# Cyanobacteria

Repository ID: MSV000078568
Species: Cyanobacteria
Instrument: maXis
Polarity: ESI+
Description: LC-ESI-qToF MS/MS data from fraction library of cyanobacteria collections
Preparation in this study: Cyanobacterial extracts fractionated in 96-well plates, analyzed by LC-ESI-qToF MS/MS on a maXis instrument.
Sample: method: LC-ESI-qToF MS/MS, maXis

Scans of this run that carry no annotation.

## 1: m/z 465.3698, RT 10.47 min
- Dominant (>20%): 465.3707
- Intermediate (5-20%): 226.9522,158.9652
- Minor (<5%): 463.3050,359.2515,400.8049,462.3547,122.0377,461.7985,300.2471,462.1750,359.6703,370.2021,366.1387,193.0829,270.2525,352.7990,211.1424,242.2785,428.0879,430.5210,259.9029

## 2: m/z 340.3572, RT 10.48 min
- Dominant (>20%): 340.3571
- Intermediate (5-20%): 338.3492,161.1015,94.9300,203.9769,287.8687,214.2250,321.3104,324.2103,181.1621,241.2329,137.1299,52.9946,313.1924,98.1172,142.9425,226.9525

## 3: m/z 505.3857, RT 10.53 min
- Dominant (>20%): 505.3794,503.3302,323.2199,306.2215,252.8709,256.2988,91.0586,320.8589,488.3645,346.7947,211.1362,388.8667,156.1455,239.0456,263.1113,371.3353,276.2027,306.3156,359.2168,503.4114,184.8848,242.9232

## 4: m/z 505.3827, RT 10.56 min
- Dominant (>20%): 505.3894,388.8481,417.2927,323.2119,299.0373,301.1715,350.8652,184.8883,226.9503,242.2784,466.3683,306.2147,487.3553,263.1404,320.8621,188.1038,440.7601,423.2744,370.3316,179.1075,185.8829,256.2645

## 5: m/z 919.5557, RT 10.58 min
- Dominant (>20%): 226.9485,919.5679,789.9905,243.9483,579.2830,793.5267,312.9176,503.3781,362.9285,449.9550,677.9830,873.7786,652.2811,477.2199,506.6835,453.2584,679.3656,306.8981,363.9368,651.2661,498.9115,515.8914

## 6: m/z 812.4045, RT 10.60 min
- Dominant (>20%): 812.4026,448.2118,226.9534
- Intermediate (5-20%): 370.2008,449.2173,430.2035,675.4826,447.2072,318.1096,606.8093,320.8659,202.1226,398.2254,399.2415,809.5151,219.0989,362.9206,385.2285,184.0667,184.9832,287.1553,792.4085

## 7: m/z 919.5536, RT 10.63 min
- Dominant (>20%): 919.5625,226.9492,506.2777,578.2818,622.2699,790.9764,308.8918,492.2508,623.2825,449.2271,135.0585,517.2430,563.2644,490.2506,524.8235,383.8896,480.8549,535.2897,579.2558,634.9009,191.0936,400.2521

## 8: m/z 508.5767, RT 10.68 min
- Dominant (>20%): 508.5804,226.9529
- Intermediate (5-20%): 256.2682,489.8062,464.5352,202.0002,234.0684,284.2912,298.3083,306.9037,256.2134,269.3108,270.3162,325.2035,505.3401
- Minor (<5%): 282.2867,326.3458,311.2613,473.5180,506.5719,240.9143,442.1405

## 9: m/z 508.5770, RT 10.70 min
- Dominant (>20%): 508.5772
- Intermediate (5-20%): 226.9522,441.3029,434.3573,270.3055,306.8908,442.8605,303.1472,506.3517,236.1405
- Minor (<5%): 256.2926,340.3463,500.7644,174.0352,460.9943,505.3177,226.9162,293.7265,443.3046,472.9118,471.7958,439.1531

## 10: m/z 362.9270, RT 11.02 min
- Dominant (>20%): 158.9638,226.9498,360.2328,361.1663
- Intermediate (5-20%): 361.2350,159.9665,227.9534,239.8620,171.1095,156.0163,316.2286,133.1020,340.7761,247.1293,160.9649,301.1718,90.9778,290.9632,356.2282,110.0938,361.0528,252.8721

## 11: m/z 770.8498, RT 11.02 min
- Dominant (>20%): 226.9512,498.9003,430.9183,158.9642
- Intermediate (5-20%): 362.9259,634.8807,739.5159,378.9070,744.8188,149.0747,767.5302,301.1890,359.2587,243.2151,566.8854,125.0217,448.1960,252.8788,430.2068,514.9512,766.5284,768.6403

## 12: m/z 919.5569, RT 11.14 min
- Dominant (>20%): 919.5561,578.2869,622.2763,448.2275,536.2418
- Intermediate (5-20%): 226.9503,623.2795,506.2629,901.5364,493.2477,242.9285,789.9887,430.9292,651.2820,563.2562,294.9340,534.2606,158.9724,564.2567,520.2306,537.2409,492.2378

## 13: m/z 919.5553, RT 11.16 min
- Dominant (>20%): 919.5547,226.9504,578.2966,651.2798,430.9156,242.9254,536.2299,563.2493,518.2269
- Intermediate (5-20%): 503.2412,506.2556,507.2731,591.2567,294.9355,491.2415,531.2477,915.5800,622.2847,505.2558,537.2559,362.9227,158.9665

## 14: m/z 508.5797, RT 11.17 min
- Dominant (>20%): 508.5802
- Intermediate (5-20%): 469.3320,505.3839,284.3036,506.5652,400.0971,506.3820,306.8947,363.7888,277.2037,220.1439,505.5374,226.9549,489.3749,445.8061,158.9638,228.2285,270.1641,471.7876,284.8576,505.2063,323.2130

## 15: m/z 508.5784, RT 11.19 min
- Dominant (>20%): 508.5811
- Intermediate (5-20%): 284.2935,506.5648,375.9377,469.3311,226.9547,316.8131,284.3372,506.5309,433.7647,247.7776,256.2629,181.1942,184.8886,492.5105,254.2831,414.7602,417.2888,505.3092,350.2621,451.7835,331.2579

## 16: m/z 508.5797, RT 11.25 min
- Dominant (>20%): 508.5772
- Intermediate (5-20%): 470.3318,466.2573,505.5217,304.9904,158.9688,506.5227,327.2275,302.1814,418.2941,371.1606,501.1702,256.2679,257.2624,469.3281,296.3009,238.1237,439.3913,466.4928,245.0719,287.9700,487.3648

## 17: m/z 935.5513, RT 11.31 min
- Dominant (>20%): 935.5541,503.2408,226.9506,693.2913,504.2457
- Intermediate (5-20%): 634.8754,694.2909,770.8529,520.2499,606.2725,607.2585,933.5554,430.9129,695.2892,608.2512,535.2314,626.2726,649.2916,696.2971,702.8533,243.9420,465.2217

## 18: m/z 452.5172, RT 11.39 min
- Dominant (>20%): 452.5185
- Intermediate (5-20%): 449.3580,413.2672,320.8644,191.1627,450.2070,276.9286,450.5167,218.9995
- Minor (<5%): 324.3858,184.1397,257.2655,413.1929,258.2721,158.9662,261.0206,226.9434,269.8860,210.1226,216.9317,245.9450,282.3203

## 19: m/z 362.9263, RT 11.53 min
- Dominant (>20%): 227.0070,159.0024
- Intermediate (5-20%): 360.3217,361.3227,361.2436,361.3592,320.9279,99.0779,361.2895
- Minor (<5%): 177.0181,252.9402,159.1579,303.2347

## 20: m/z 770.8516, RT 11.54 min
- Dominant (>20%): 227.0066,499.0227,567.0263,431.0184,159.0029
- Intermediate (5-20%): 363.0163,635.0280,473.1885,555.4907,365.0177,432.0085,703.0290,125.1167,306.1883,271.2285,302.2961,228.0090,767.8724,286.1812,674.8837,767.1996,229.0092

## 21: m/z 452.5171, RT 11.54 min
- Dominant (>20%): 410.2958,199.0078,159.0048,261.0839,216.0637

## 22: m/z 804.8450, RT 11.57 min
- Dominant (>20%): 227.0610,431.1224
- Intermediate (5-20%): 567.1704,159.0410,635.1689,499.1363,802.1071,495.1293,502.1665,437.4487,771.2278,703.2059,446.5014,295.0851,291.3013,802.0034,129.1177,244.0572,637.3437,667.1306,455.1837,574.6163

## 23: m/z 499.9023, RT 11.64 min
- Dominant (>20%): 227.0614,496.8157,363.1013
- Intermediate (5-20%): 184.9861,228.0655,497.8243,159.0387,497.4928,457.0541,319.3738,376.7103,456.7052,295.0815,299.0549,497.5638
- Minor (<5%): 471.5616,433.1163,496.7471,296.0843,380.3123,431.1254,157.0684

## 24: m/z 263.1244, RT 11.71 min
- Dominant (>20%): 261.1946
- Intermediate (5-20%): 261.3181,225.2803,162.1301,153.0871,243.9454,248.7317,154.0121,181.0373,138.1137,243.1160,236.9053,245.1283,261.0841

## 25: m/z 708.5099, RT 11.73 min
- Dominant (>20%): 708.5079,663.4543,495.2658,664.4587,551.3286
- Intermediate (5-20%): 439.2033,496.2682,552.3283,607.3920,665.4585,608.3899,226.9484
- Minor (<5%): 363.1760,497.2695,706.7927,430.9117,404.9090,440.2048,437.1790

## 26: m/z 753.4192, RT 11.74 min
- Dominant (>20%): 685.4353,686.4374,709.3875
- Intermediate (5-20%): 94.0651,226.9513,749.4817,711.3878,688.4352,710.3741,712.3882,753.4203,362.9240,388.8552,687.4513,686.2956,212.2371,579.7651,685.7099,677.2512,495.2797,471.7922,664.9336

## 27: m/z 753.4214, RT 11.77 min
- Dominant (>20%): 685.4374,686.4370,710.3779,687.4360,711.3820
- Intermediate (5-20%): 709.3771,753.4247,226.9524,158.9637,712.3700,727.5007,737.7093,360.2553,688.4414,515.8820,527.0947,683.3136,283.9813,397.0849,683.9693,442.8397,495.2675

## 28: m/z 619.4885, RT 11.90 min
- Dominant (>20%): 619.4897,617.4240,226.9483
- Intermediate (5-20%): 581.4748,616.5634,311.3004,545.4171,284.2932,583.4691,616.6940,567.0640,158.9631,228.0364,165.9115,209.0826,290.2309,179.1118,294.9255,311.0722,151.0768,582.4885,543.2147

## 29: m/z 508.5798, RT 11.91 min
- Dominant (>20%): 508.5782
- Intermediate (5-20%): 137.1300,352.8036,371.1696,464.5214,140.1343,226.9540,475.7954,304.9012,489.8214,506.9530,345.0521,285.3015,395.9758,271.3073,360.3315,505.5085,282.3206,284.2944,383.0644,387.1773,504.8266

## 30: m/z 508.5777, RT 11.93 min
- Dominant (>20%): 508.5820
- Intermediate (5-20%): 270.3134,506.5611,124.8884,252.8755,184.8903,294.9459,439.1621,506.5137,284.2919,506.4734,476.8029,506.2673,226.9975,327.3141,224.9839,444.8193,298.3430,354.8889,441.1623,226.9509,207.1273
